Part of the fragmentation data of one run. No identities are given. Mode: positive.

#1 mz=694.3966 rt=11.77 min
M/Z        Int.
---------------------
186.1904   0.53
193.1071   0.43
226.9618   0.41
243.1752   0.40
250.2598   0.69
255.2376   0.42
256.7404   0.41
265.2688   0.42
278.2080   0.85
280.2575   0.70
300.2966   0.39
312.2273   0.44
359.7639   0.46
452.3150   0.37
466.3679   0.40
469.2725   0.48
533.3987   0.38
535.2525   0.38
568.5111   0.57
598.4171   0.39
670.8643   0.38
676.5893   0.93
677.5844   0.77
683.4322   0.38
686.4842   0.41
691.1116   0.40
691.4556   0.52
691.5182   0.89
691.7830   0.74
692.1164   0.45
692.4626   0.77
692.5551   0.74
692.5908   1.00

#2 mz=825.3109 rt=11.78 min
M/Z        Int.
---------------------
102.1218   0.40
157.0576   0.52
185.0829   0.41
186.9009   0.39
188.0506   0.44
225.1012   0.50
232.1014   0.40
321.1183   0.41
326.2013   0.42
331.0562   0.42
334.9849   0.41
338.1387   0.47
356.2179   0.42
385.0760   0.40
397.0886   0.45
430.2992   0.41
432.1875   0.40
433.1228   0.42
465.0966   0.39
472.3420   0.48
523.1497   0.43
660.3520   0.39
728.2384   0.54
741.3582   0.48
767.2892   0.43
789.1785   0.44
821.2095   0.64
821.2574   0.60
821.4381   0.65
822.2094   0.57
822.2982   0.53
822.3411   1.00
822.6211   0.41
823.0264   0.61
823.1969   0.42
823.3097   0.68

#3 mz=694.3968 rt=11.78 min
M/Z        Int.
---------------------
142.8972   0.33
214.0924   0.29
231.1173   0.27
239.1657   0.27
245.1526   0.32
253.1338   0.29
262.1683   0.80
263.1489   0.27
264.0922   0.33
264.1911   0.26
276.1068   0.26
280.1860   0.35
282.1898   0.46
286.0895   0.31
298.1809   0.26
326.1474   0.28
351.2172   0.42
383.9797   0.30
397.1401   0.28
464.1959   0.27
466.2294   0.27
467.2259   0.27
536.2993   0.29
537.3144   0.33
554.3016   0.87
554.4211   0.27
555.3026   0.48
557.2948   0.27
569.3102   0.37
658.3683   0.40
676.3719   0.43
678.3973   0.58
691.2394   0.60
691.5599   0.77
692.2458   1.00
692.3448   0.51

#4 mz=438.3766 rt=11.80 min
M/Z        Int.
---------------------
95.0038    0.47
137.0175   0.68
166.0371   0.81
210.1138   0.49
229.8637   0.53
240.2778   0.54
242.0669   0.68
242.2046   0.55
253.7958   1.00
276.1484   0.69
306.2447   0.54
312.2031   0.69
334.8610   0.74
348.2342   0.55
367.9467   0.51
371.0493   0.43
377.0439   0.50
388.1824   0.59
408.0869   0.61
426.7446   0.57
435.1375   0.65
435.2123   0.68
435.2496   0.61

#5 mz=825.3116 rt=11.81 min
M/Z        Int.
---------------------
163.0408   0.33
177.1042   0.31
183.0556   0.34
193.0658   0.30
202.1017   0.35
211.0522   0.30
218.0789   0.34
227.9942   0.33
247.1642   0.36
277.0584   0.30
373.1455   0.35
397.2353   0.35
428.2956   0.39
442.1760   0.31
469.1129   0.43
472.3342   0.57
499.1374   0.31
528.3766   0.35
549.0790   0.30
572.2526   0.30
595.1526   0.31
611.4557   0.30
623.1321   0.61
645.3900   0.48
708.2186   0.34
726.2311   0.41
753.3419   0.30
787.4452   0.33
806.3298   0.30
821.2129   0.57
821.3616   0.39
822.2209   0.34
822.3213   0.67
822.4800   0.59
823.2632   1.00
823.3624   0.57

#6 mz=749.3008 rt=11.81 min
M/Z        Int.
---------------------
135.0404   0.17
161.0323   0.16
162.0464   0.18
197.0563   0.18
201.0085   0.19
228.0212   0.18
273.0787   0.17
319.0678   0.29
356.2028   0.17
367.0580   0.17
389.2572   0.20
415.2038   0.17
417.2051   0.17
424.1714   0.17
494.2905   0.18
494.3922   0.20
495.1379   0.62
496.1383   0.39
548.2495   0.22
551.0763   0.18
683.0563   0.16
709.1450   0.19
710.1489   0.32
710.1818   0.23
711.1603   0.25
728.2841   0.17
745.2747   0.22
745.4059   0.16
745.6086   0.20
746.2864   0.48
746.3581   0.24
746.6046   0.59
747.0713   0.17
747.2161   1.00
747.3931   0.20
747.6163   0.21

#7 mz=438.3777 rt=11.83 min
M/Z        Int.
---------------------
146.1192   0.64
149.9714   0.54
175.1367   0.72
187.9350   0.69
206.1573   0.76
212.2448   0.66
219.0006   0.58
242.2802   0.81
243.2993   0.69
273.0593   0.61
282.3210   0.81
296.2959   0.63
305.1334   0.52
321.3796   0.82
348.8601   0.63
369.2047   0.67
369.6676   0.82
371.1650   1.00
389.1753   0.55
407.4114   0.52
431.4795   0.69
435.3995   0.57
436.3005   0.63
436.3778   0.40

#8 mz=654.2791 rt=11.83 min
M/Z        Int.
---------------------
130.0764   0.05
218.1356   0.04
224.1220   0.04
247.0384   0.04
255.1709   0.04
264.2676   0.07
276.2120   0.05
282.3143   0.04
324.2364   0.04
342.2459   0.04
343.3070   0.05
355.1924   0.04
360.2887   0.04
368.2723   0.04
375.2213   0.04
376.2149   0.04
379.9346   0.04
385.2360   0.05
398.2491   0.05
425.3423   0.04
493.5612   0.04
542.3012   0.04
561.2416   0.04
586.4803   1.00
587.4846   0.45
588.4867   0.11
590.5471   0.04
608.4602   0.09
609.0667   0.04
609.4219   0.04
609.4631   0.04
617.4592   0.04
626.5018   0.04
632.6534   0.05
650.4918   0.05
652.5359   0.07

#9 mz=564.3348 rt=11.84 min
M/Z        Int.
---------------------
108.0824   0.05
121.1027   0.08
137.1025   0.05
146.1023   0.06
147.1170   0.05
237.2296   0.05
245.2249   0.11
249.2190   0.08
250.2505   0.10
251.2538   0.08
260.2343   0.05
262.2526   0.60
262.2928   0.06
263.2554   0.12
264.2770   0.06
266.2458   0.12
267.2508   0.06
280.2647   0.16
287.1360   0.07
312.2590   0.07
362.9214   0.05
482.4708   0.14
483.4942   0.07
498.4649   0.08
510.4651   0.07
528.4767   0.30
529.4763   0.11
530.4986   0.08
546.4877   1.00
547.4891   0.55
548.4935   0.10
561.4011   0.07
561.4546   0.09
562.3665   0.06
562.3999   0.06
562.4785   0.62

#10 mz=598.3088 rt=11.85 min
M/Z        Int.
---------------------
105.0727   0.26
134.0992   0.26
145.0553   0.29
166.1302   0.36
185.1300   0.30
240.1433   0.29
247.8333   0.27
249.1131   0.28
306.2003   0.32
307.2224   0.27
317.1516   0.28
321.2046   0.31
339.7871   0.28
393.1659   0.27
409.2527   0.33
416.3160   0.28
430.9088   0.55
455.2862   0.30
492.9685   0.27
509.1647   0.26
516.0220   0.32
530.4516   0.45
531.4778   0.31
532.4653   0.43
555.3870   0.30
569.3555   0.27
585.0801   0.28
594.5195   0.29
595.3743   0.45
595.4152   0.46
595.4544   0.36
595.5060   1.00
596.3904   0.37
596.4938   0.38
596.5516   0.28
596.6364   0.51

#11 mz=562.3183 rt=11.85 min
M/Z        Int.
---------------------
96.0840    0.05
108.0844   0.05
147.1166   0.05
165.1953   0.05
189.0605   0.06
245.2319   0.06
250.2480   0.08
262.2523   0.45
263.2574   0.09
266.2445   0.10
267.2666   0.05
279.2462   0.05
280.2641   0.14
280.2981   0.10
287.1365   0.12
290.2704   0.06
314.2920   0.06
325.2402   0.05
364.2769   0.05
430.9212   0.06
477.3688   0.05
482.4714   0.14
491.3130   0.06
498.4574   0.08
510.4645   0.14
516.4812   0.09
525.2805   0.05
528.4758   0.40
529.4833   0.12
541.7957   0.05
543.4924   0.06
546.4891   1.00
547.4902   0.42
548.4924   0.17
559.4896   0.06
560.5116   0.15

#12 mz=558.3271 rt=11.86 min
M/Z        Int.
---------------------
123.1179   0.06
151.0724   0.05
164.1381   0.05
176.1044   0.05
201.1138   0.06
235.1308   0.05
237.2195   0.04
258.2282   0.04
260.2359   0.05
261.1626   0.04
280.2692   0.05
281.2719   0.06
308.3116   0.05
322.2790   0.04
328.8606   0.05
362.3083   0.05
374.3036   0.05
383.0086   0.05
394.3317   0.12
409.4340   0.05
429.2952   0.06
456.3569   0.05
483.4228   0.05
483.5584   0.04
510.4587   0.05
513.1104   0.06
523.4532   0.04
541.4752   0.08
542.4894   0.06
544.4949   0.05
554.8665   0.05
555.3447   0.07
555.5057   0.05
556.3253   0.04
556.4680   1.00
556.6821   0.05

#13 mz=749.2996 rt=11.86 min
M/Z        Int.
---------------------
133.1100   0.05
195.0976   0.05
215.0019   0.06
240.8994   0.05
330.0201   0.05
363.2217   0.06
390.2592   0.05
469.3806   0.05
494.5677   0.06
495.2941   0.07
496.3003   0.09
535.2941   0.05
536.4082   0.05
555.3494   0.05
562.2924   0.10
576.3107   0.05
646.5431   0.05
709.3693   0.11
712.3721   0.08
712.4291   0.06
712.4876   0.05
719.4419   0.09
745.5111   0.10
745.5204   0.17
745.5807   0.09
746.4285   0.10
746.5257   0.09
746.5807   0.11
746.8342   0.17
747.4461   1.00
747.5479   0.12

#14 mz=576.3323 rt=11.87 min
M/Z        Int.
---------------------
109.1033   0.08
121.0664   0.10
122.1087   0.09
123.1184   0.08
131.0905   0.08
135.1058   0.08
148.0667   0.09
231.2076   0.22
243.2095   0.13
245.1713   0.08
258.2187   0.13
259.2245   0.08
260.2366   0.42
261.2327   0.08
280.2661   0.22
281.2668   0.09
290.2941   0.09
311.2994   0.08
314.2945   0.08
327.2495   0.08
362.3059   0.14
371.1648   0.08
395.3326   0.08
441.4360   0.08
522.4575   0.11
523.4626   0.09
528.4664   0.08
528.5101   0.10
540.4723   0.22
541.4817   0.11
558.4859   1.00
559.4874   0.50
560.4893   0.27
574.4093   0.10
574.4741   0.32
574.5097   0.17

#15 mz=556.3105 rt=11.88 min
M/Z        Int.
---------------------
120.0438   0.43
141.1678   0.33
150.0980   0.36
154.1749   0.48
190.8844   0.36
218.1471   0.34
221.1524   0.36
226.2449   0.44
251.2723   0.45
260.2373   0.44
264.1942   0.33
264.2654   0.39
265.1687   0.39
273.1568   0.41
274.2110   0.34
280.1514   0.35
296.3469   0.34
349.2351   0.35
353.4052   0.35
386.1069   0.44
403.3480   0.35
451.3456   0.35
475.7742   0.46
490.5543   0.36
508.5359   0.48
521.3561   0.41
535.4910   0.67
542.9030   0.38
553.3149   0.34
553.3620   0.60
553.4113   0.62
553.4479   0.34
553.8967   0.38
554.3038   0.34
554.3728   0.63
554.5154   1.00

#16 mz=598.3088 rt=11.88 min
M/Z        Int.
---------------------
117.1011   0.57
130.0649   0.41
177.1305   0.45
180.0665   0.42
186.1195   0.46
215.1448   0.52
229.1667   0.44
252.1532   0.42
254.3066   0.81
264.1618   0.41
288.1922   0.51
306.8805   0.54
317.2046   0.40
325.2293   0.44
332.1200   0.39
332.2506   0.46
340.3589   0.50
362.9258   0.48
376.3622   0.39
388.2567   0.58
408.2588   0.45
431.3590   0.47
447.2877   0.43
454.8530   0.41
473.6626   0.43
479.3097   0.40
487.3245   0.40
511.3581   0.42
525.4673   0.51
531.3408   0.44
556.5034   0.43
586.7465   0.41
596.3950   0.40
596.4754   0.64
596.6024   0.41
596.6382   1.00

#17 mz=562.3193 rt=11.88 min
M/Z        Int.
---------------------
94.0660    0.21
97.0383    0.25
97.1030    0.27
107.0894   0.18
119.0830   0.18
121.1058   0.20
131.0859   0.22
260.1472   0.20
262.2521   1.00
263.2585   0.21
266.2464   0.26
281.1348   0.19
285.2404   0.31
287.1384   0.42
294.3257   0.22
314.2379   0.19
327.3069   0.21
345.2783   0.18
367.6534   0.22
381.3084   0.18
430.9169   0.18
441.4065   0.22
482.4691   0.28
498.4601   0.26
507.2981   0.19
510.4618   0.21
517.2701   0.22
528.4753   0.87
546.4842   0.93
547.4915   0.44
548.4767   0.19
556.8508   0.19
559.3884   0.42
559.4817   0.31
560.4653   0.38
560.5071   0.43

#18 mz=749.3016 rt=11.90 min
M/Z        Int.
---------------------
124.9809   0.06
159.0693   0.06
226.8801   0.06
236.0073   0.08
317.1096   0.09
338.1540   0.06
352.1483   0.07
387.3917   0.06
416.1987   0.08
454.1901   0.07
469.1304   0.30
470.1286   0.12
494.4142   0.09
495.1290   0.06
495.4150   0.06
500.1747   0.09
521.1450   0.28
522.1470   0.07
533.1909   0.07
562.1079   0.10
564.1200   0.06
576.1238   0.11
632.1758   0.06
709.1572   0.09
710.1754   0.07
719.2194   0.06
721.2311   0.10
745.2815   0.24
746.2742   0.07
746.3568   0.17
746.6029   0.33
747.2179   1.00
747.3224   0.16
747.3651   0.08
747.4011   0.08
747.6107   0.08

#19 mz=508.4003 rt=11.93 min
M/Z        Int.
---------------------
107.0561   0.28
125.1299   0.28
128.0664   0.37
136.0065   0.27
142.0211   0.27
143.1235   0.26
185.0723   0.25
197.1264   0.25
210.0536   0.35
228.1658   0.28
236.1600   0.26
250.1659   0.24
250.1924   0.28
251.1532   0.29
256.1871   1.00
256.2191   0.28
262.1758   0.41
264.1843   0.41
284.2052   0.61
321.1045   0.34
322.1893   0.35
368.2833   0.25
380.1610   0.32
384.2727   0.25
437.0870   0.30
454.5546   0.35
482.3191   0.25
490.3058   0.27
490.3885   0.28
492.3237   0.77
493.3539   0.30
496.5278   0.29
505.1171   0.25
505.2359   0.27
506.2549   0.25
506.3162   0.37

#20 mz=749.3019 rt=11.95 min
M/Z        Int.
---------------------
124.0737   0.20
142.1342   0.20
148.1370   0.20
151.0749   0.20
175.0366   0.18
233.1647   0.26
272.2048   0.21
292.2641   0.22
302.7152   0.21
313.2759   0.26
362.2100   0.19
362.9261   0.33
376.2081   0.20
455.1845   0.19
471.2826   0.20
495.2919   0.24
495.5681   0.24
497.3152   0.30
521.3079   0.20
548.4073   0.19
551.2568   0.34
553.2740   0.20
576.4337   0.20
604.3510   0.19
615.5170   0.20
693.0272   0.22
709.3838   0.40
711.3698   0.23
719.3974   0.22
745.5085   0.42
745.5911   0.22
746.5901   0.34
746.6368   0.25
746.8434   0.64
747.4471   1.00
747.5308   0.42

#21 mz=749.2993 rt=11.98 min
M/Z        Int.
---------------------
144.0839   0.12
216.9878   0.10
226.1523   0.11
226.9558   0.14
298.2549   0.11
415.3278   0.12
423.7593   0.12
452.5278   0.13
493.2719   0.14
494.5643   0.16
497.3090   0.35
519.2503   0.13
521.3156   0.29
522.5924   0.17
533.2614   0.12
536.1871   0.11
541.5133   0.12
562.2836   0.11
564.3098   0.11
601.3801   0.11
606.5789   0.12
623.4323   0.14
624.4807   0.11
688.4664   0.19
745.4400   0.15
745.5196   0.22
745.6149   0.13
745.8319   0.14
746.4948   0.10
746.5771   0.28
746.6235   0.19
746.8460   0.42
747.4484   1.00
747.5184   0.12
747.5797   0.15
747.6130   0.17

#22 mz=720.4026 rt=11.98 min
M/Z        Int.
---------------------
120.9854   0.33
134.1799   0.35
203.1027   0.28
233.1485   0.37
262.1502   0.39
272.1982   0.31
280.1449   0.31
297.2281   0.28
301.2350   0.36
311.2538   0.29
311.3170   0.29
346.3073   0.28
371.2377   0.31
378.2566   0.34
438.3934   0.38
438.5100   0.35
471.2191   0.28
494.5561   0.31
506.3935   0.28
586.4794   1.00
588.4597   0.47
643.9046   0.37
660.4975   0.29
678.3739   0.31
704.5131   0.36
706.5245   0.45
716.5895   0.52
717.4736   0.42
717.4888   0.40
717.5818   0.39
717.6351   0.34
718.4708   0.37
718.5231   0.36
718.5996   0.87
718.6845   0.49
718.8079   0.92

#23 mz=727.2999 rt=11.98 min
M/Z        Int.
---------------------
131.1042   0.33
142.9468   0.36
155.0732   0.41
181.1899   0.39
262.2554   0.67
269.3134   0.45
272.2146   0.35
278.1799   0.34
282.1570   0.34
290.2880   0.52
294.2030   0.43
308.2873   0.40
319.2709   0.35
358.0558   0.34
427.2567   0.36
502.3489   0.34
531.5156   0.35
532.4127   0.42
538.3597   0.38
546.5243   0.37
564.5302   0.40
585.4750   0.38
588.4849   0.34
657.3763   0.40
685.4266   1.00
685.4713   0.38
686.4359   0.43
708.5804   0.47
712.5849   0.42
723.4722   0.59
723.6003   0.81
724.5083   0.39
724.5974   0.71
725.5162   0.90
725.5723   0.64
725.6194   0.47

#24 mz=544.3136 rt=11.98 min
M/Z        Int.
---------------------
129.1000   0.64
165.0930   0.48
178.1757   0.67
180.0933   0.54
205.0871   0.51
205.1954   0.52
206.0972   0.62
242.9237   0.52
246.1882   0.43
264.2655   0.54
265.1300   0.48
266.2864   0.52
285.7047   0.44
292.2675   0.54
303.3179   0.43
316.2663   0.46
346.2369   0.44
374.1151   0.44
398.2488   0.59
411.2077   0.43
413.9280   0.56
414.7426   0.54
422.7931   0.46
433.2958   0.48
453.0810   0.47
505.4625   0.63
518.4752   0.56
524.5042   1.00
525.5084   0.77
526.5128   0.43
530.4700   0.52
541.4567   0.48
542.0182   0.43
542.4686   0.30
542.5226   0.83

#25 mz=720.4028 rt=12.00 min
M/Z        Int.
---------------------
101.0986   0.27
132.0996   0.28
139.1066   0.26
148.1128   0.25
149.1293   0.27
158.9683   0.32
163.1224   0.24
180.1762   0.24
184.9677   0.24
185.1355   0.34
215.1187   0.26
226.9562   0.24
251.1527   0.25
272.1982   0.29
340.3090   0.33
342.2862   0.26
381.2893   0.31
469.3656   0.40
471.3699   0.31
494.5517   0.33
498.2805   0.34
582.8922   0.30
587.4758   0.45
631.4623   0.24
645.3902   0.35
649.5424   0.25
673.5364   0.26
695.4706   0.25
704.5477   0.30
716.2642   0.25
716.5798   0.30
717.5004   0.28
717.5684   0.52
718.5211   0.42
718.5927   1.00
718.8149   0.68

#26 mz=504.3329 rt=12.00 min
M/Z        Int.
---------------------
116.1149   0.20
118.0463   0.18
144.1389   0.20
219.1743   0.19
234.0150   0.19
234.2224   0.19
250.2547   0.23
251.2568   0.17
252.0460   0.17
256.2632   0.18
256.2973   0.18
262.2512   1.00
280.2682   0.19
284.2946   0.37
287.1428   0.22
293.7118   0.20
347.2263   0.18
378.0709   0.18
379.1086   0.19
430.3144   0.19
461.2205   0.17
463.3615   0.17
468.0882   0.18
486.4555   0.18
501.3401   0.34
501.4261   0.24
501.5175   0.45
502.2419   0.17
502.3370   0.37
502.3790   0.17
502.4900   0.17

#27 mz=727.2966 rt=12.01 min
M/Z        Int.
---------------------
102.0533   0.16
192.1348   0.18
220.1594   0.23
225.1121   0.18
256.0934   0.19
257.2667   0.16
258.1292   0.17
262.2542   0.88
263.2535   0.20
277.1685   0.16
336.0705   0.18
351.2204   0.19
410.2358   0.16
546.5208   0.29
554.4261   0.17
558.3953   0.16
565.5160   0.26
588.5032   0.16
596.4322   0.16
606.3290   0.16
660.5385   0.19
661.5004   0.17
664.4158   0.20
667.5485   0.16
683.5930   0.16
685.4309   0.35
686.4382   0.25
706.8049   0.17
708.5766   0.31
709.5930   0.23
714.4705   0.16
723.5543   0.19
724.5942   0.33
725.5104   1.00
725.5796   0.41
725.6324   0.21

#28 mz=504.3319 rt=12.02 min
M/Z        Int.
---------------------
91.0565    0.23
161.0551   0.20
208.9438   0.18
220.1328   0.21
227.9484   0.21
235.1339   0.20
240.2853   0.22
256.2634   0.22
256.3056   0.18
262.2528   1.00
263.2519   0.20
279.1632   0.24
280.2632   0.18
281.2793   0.16
284.2970   0.30
371.1705   0.23
405.2330   0.19
430.7851   0.19
441.2188   0.18
460.1313   0.16
474.4733   0.18
486.4694   0.21
490.4644   0.24
501.3243   0.44
501.3793   0.32
501.5287   0.35
501.8763   0.18
502.3430   0.39
502.3784   0.40
502.4229   0.38
502.4600   0.37
502.4715   0.33
504.3262   0.21

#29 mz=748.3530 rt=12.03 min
M/Z        Int.
---------------------
118.0680   0.31
158.9632   0.33
205.0867   0.34
226.9510   0.91
228.9637   0.31
251.0908   0.81
252.0997   0.31
309.2454   0.36
334.0597   0.31
349.2130   0.35
365.3146   0.35
434.3435   0.38
461.2333   0.39
465.2380   0.38
493.2161   0.33
493.2863   0.29
494.5632   0.52
495.5804   0.47
497.3109   0.48
522.5900   0.36
526.3713   0.30
534.4513   0.31
576.5053   0.29
616.8211   0.30
687.9444   0.32
709.3777   0.61
744.5150   0.70
744.8260   0.38
745.4178   0.33
745.5204   0.72
745.5997   0.30
745.6230   0.50
745.8235   0.39
746.4721   0.39
746.5162   0.55
746.8379   1.00

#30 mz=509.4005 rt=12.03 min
M/Z        Int.
---------------------
105.0686   0.38
188.7843   0.22
196.2055   0.28
231.2230   0.24
242.2790   0.31
243.2961   0.26
256.2622   0.77
256.2941   0.24
257.2729   0.28
264.2663   0.70
266.2913   0.21
271.1224   0.24
283.2846   0.24
284.2929   0.67
301.7983   0.29
319.1927   0.23
404.0161   0.22
412.3546   0.22
449.2515   0.22
453.7802   0.24
476.3390   0.24
492.4770   1.00
493.4829   0.44
506.5568   0.27
507.1955   0.23
507.3181   0.73
507.4823   0.26

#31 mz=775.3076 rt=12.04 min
M/Z        Int.
---------------------
95.0860    0.36
144.0863   0.44
144.9332   0.36
145.0626   0.36
200.1414   0.57
226.9570   0.62
263.1410   0.39
263.2530   0.48
328.3016   0.46
350.2551   0.44
429.3035   0.43
429.3860   0.39
430.3597   0.37
465.3453   0.45
485.3456   0.38
493.2072   0.48
494.5605   0.49
495.2888   0.61
495.5789   0.40
496.3000   0.37
516.4924   0.39
522.4749   0.39
523.6007   0.53
526.4991   0.55
566.5386   0.40
621.5154   0.37
655.5765   0.41
692.5400   0.37
709.9421   0.76
771.5373   0.50
772.5138   1.00
772.6060   0.78
772.8633   0.61
773.5272   0.80
773.6270   0.65
773.6823   0.56

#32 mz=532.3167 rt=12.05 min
M/Z        Int.
---------------------
156.1006   0.06
158.1110   0.05
187.1143   0.06
226.9532   0.12
256.2713   0.09
258.2214   0.06
260.2415   0.06
262.2535   0.05
278.2458   0.06
284.2193   0.05
306.2948   0.06
330.1425   0.05
362.9233   0.05
452.8430   0.06
469.2763   0.06
470.4669   0.05
486.4721   0.06
488.4800   0.06
491.4445   0.05
500.1114   0.06
512.3390   0.05
516.4777   0.17
517.4809   0.11
522.3602   0.05
529.3159   0.10
529.3744   0.10
529.8078   0.09
530.0429   0.05
530.3362   0.05
530.4053   0.06
530.4527   0.22
530.5254   1.00

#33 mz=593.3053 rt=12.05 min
M/Z        Int.
---------------------
126.9315   0.40
142.9410   0.38
163.1475   0.33
179.1062   0.44
183.1315   0.41
184.9619   0.37
201.1558   0.42
208.2278   0.34
252.8739   0.37
264.2715   0.59
266.2453   0.35
276.2708   0.37
277.2607   0.39
282.2902   0.34
301.1067   0.41
311.1866   0.41
312.3039   0.41
318.1655   0.43
332.7837   0.40
356.2424   0.36
366.1702   0.34
394.3262   0.41
395.2119   0.36
474.9406   0.34
492.7512   0.40
496.8857   0.38
507.2259   0.38
529.2872   0.39
584.1553   0.37
589.5423   0.43
590.0753   0.44
590.3903   0.46
590.4462   1.00
591.1018   0.38
591.3292   0.38
591.4074   0.78

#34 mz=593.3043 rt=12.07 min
M/Z        Int.
---------------------
123.1175   0.60
147.0775   0.63
152.0396   0.71
175.1518   1.00
184.9588   0.62
223.0706   0.63
285.2453   0.62
289.2498   0.88
309.3492   0.59
310.2985   0.59
320.3018   0.59
343.1507   0.65
345.2995   0.57
384.7033   0.78
409.1628   0.59
425.1353   0.57
435.3305   0.79
446.8698   0.60
449.8743   0.71
525.2742   0.79
534.4724   0.59
545.2781   0.60
548.2562   0.62
549.2864   0.59
550.5978   0.57
552.4250   0.75
554.5005   0.57
559.9058   0.62
572.4870   0.62
575.4382   0.59
590.3921   0.79
590.4741   0.59
590.5268   0.79
590.5778   0.88
591.0524   0.78
591.4584   0.91

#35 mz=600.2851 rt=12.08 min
M/Z        Int.
---------------------
105.0723   0.05
142.9445   0.05
172.0918   0.05
222.1116   0.05
226.9465   0.05
282.2128   0.06
287.1619   0.05
311.2878   0.05
319.8318   0.05
324.1848   0.05
327.9075   0.05
347.2213   0.07
349.1746   0.06
362.9283   0.06
363.1712   0.05
364.9292   0.06
373.2597   0.07
463.3795   0.05
531.4660   0.05
532.4682   1.00
533.4714   0.54
534.4766   0.17
536.8074   0.05
557.9580   0.06
559.6421   0.05
560.3438   0.06
560.5840   0.07
561.3893   0.08
574.5029   0.05
582.7651   0.05
597.4809   0.09
597.6054   0.05
597.8159   0.05
598.4224   0.08
598.4786   0.14
598.5361   0.05

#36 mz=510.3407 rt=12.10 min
M/Z        Int.
---------------------
208.2072   0.05
236.2373   0.16
252.2674   0.08
254.2480   0.05
256.2635   0.08
257.2645   0.03
264.2686   1.00
265.2725   0.24
282.2791   0.14
283.2829   0.04
462.4697   0.04
469.3406   0.03
474.4658   0.11
475.4645   0.04
492.4759   0.92
493.4815   0.30
494.4848   0.10
508.5445   0.62
508.5796   0.36
508.6666   0.04

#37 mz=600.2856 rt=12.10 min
M/Z        Int.
---------------------
129.8741   0.07
142.9416   0.04
173.1325   0.05
175.1309   0.06
180.0608   0.06
194.0756   0.06
226.9514   0.05
245.2268   0.06
251.1583   0.05
251.2372   0.05
262.1631   0.07
264.2649   0.07
282.3033   0.05
319.3128   0.05
374.2450   0.04
478.3334   0.05
480.5556   0.05
489.0604   0.07
530.4490   0.05
530.4780   0.06
532.4046   0.05
532.4672   1.00
533.4725   0.39
534.2567   0.07
534.4866   0.08
541.4146   0.04
555.4466   0.05
558.5181   0.05
561.3852   0.05
578.4741   0.05
596.6060   0.08
596.6673   0.05
597.4946   0.05
598.3794   0.06
598.4847   0.16
598.6098   0.05

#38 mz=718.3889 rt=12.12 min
M/Z        Int.
---------------------
121.0286   0.30
136.0134   0.33
145.0580   0.30
164.0333   0.33
185.0722   0.35
231.1266   0.53
236.1660   0.31
265.1962   0.41
275.0752   0.35
282.1825   0.31
299.0729   0.30
301.1272   0.35
348.2160   0.30
350.1569   0.44
362.1649   0.31
373.1936   0.35
387.1411   0.30
417.1568   0.32
424.2578   0.33
497.1207   1.00
499.0890   0.31
508.4403   0.30
522.4482   0.34
551.3525   0.31
607.1981   0.33
620.2158   0.31
664.7366   0.32
699.3061   0.35
714.2345   0.42
715.1729   0.35
715.2290   0.46
715.2823   0.36
715.3405   0.78
715.3991   0.85
716.2651   0.41
716.3590   0.36

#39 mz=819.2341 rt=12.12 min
M/Z        Int.
---------------------
226.8782   0.46
250.0380   0.38
281.0472   0.34
335.1491   0.34
347.1068   0.57
350.9355   0.34
353.1492   0.40
372.1920   0.46
379.0986   0.35
420.2429   0.35
462.1323   0.43
469.2513   0.38
494.4090   0.51
517.1995   0.36
522.4315   0.52
606.0923   0.51
607.0953   0.54
656.6050   0.37
677.4006   0.37
690.3776   0.42
695.3115   0.37
727.2865   0.36
745.1995   0.91
746.1939   0.74
747.2117   0.77
791.2487   0.35
815.2976   0.36
815.7964   0.45
816.2412   0.72
816.3282   0.40
816.4009   0.77
817.2695   0.81
817.3168   0.66
817.3304   1.00
817.3738   0.85
817.3926   0.55

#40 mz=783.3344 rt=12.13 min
M/Z        Int.
---------------------
105.0378   0.22
148.0351   0.22
155.0372   0.22
162.0542   0.23
216.9230   0.22
226.8722   0.23
230.1234   0.24
259.0628   0.20
354.1183   0.23
493.1371   0.20
496.1596   0.20
507.1356   0.22
544.4410   0.23
553.1667   0.22
580.2535   0.26
637.2933   0.38
638.3134   0.29
651.3819   0.27
655.2342   0.21
678.4028   0.22
695.2908   0.39
696.3046   0.48
697.2816   0.27
716.3543   0.31
718.3665   1.00
719.3560   0.49
719.3760   0.38
744.3198   0.24
766.3550   0.21
779.2723   0.24
779.3342   0.36
780.2688   0.26
780.3323   0.27
780.4302   0.23
780.4731   0.24
781.3665   0.39

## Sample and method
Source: Cyanobacteria
Acquired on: maXis
Preparation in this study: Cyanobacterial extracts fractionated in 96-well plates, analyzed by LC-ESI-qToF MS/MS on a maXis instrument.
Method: LC-ESI-qToF MS/MS, maXis
Dataset: Cyanobacteria
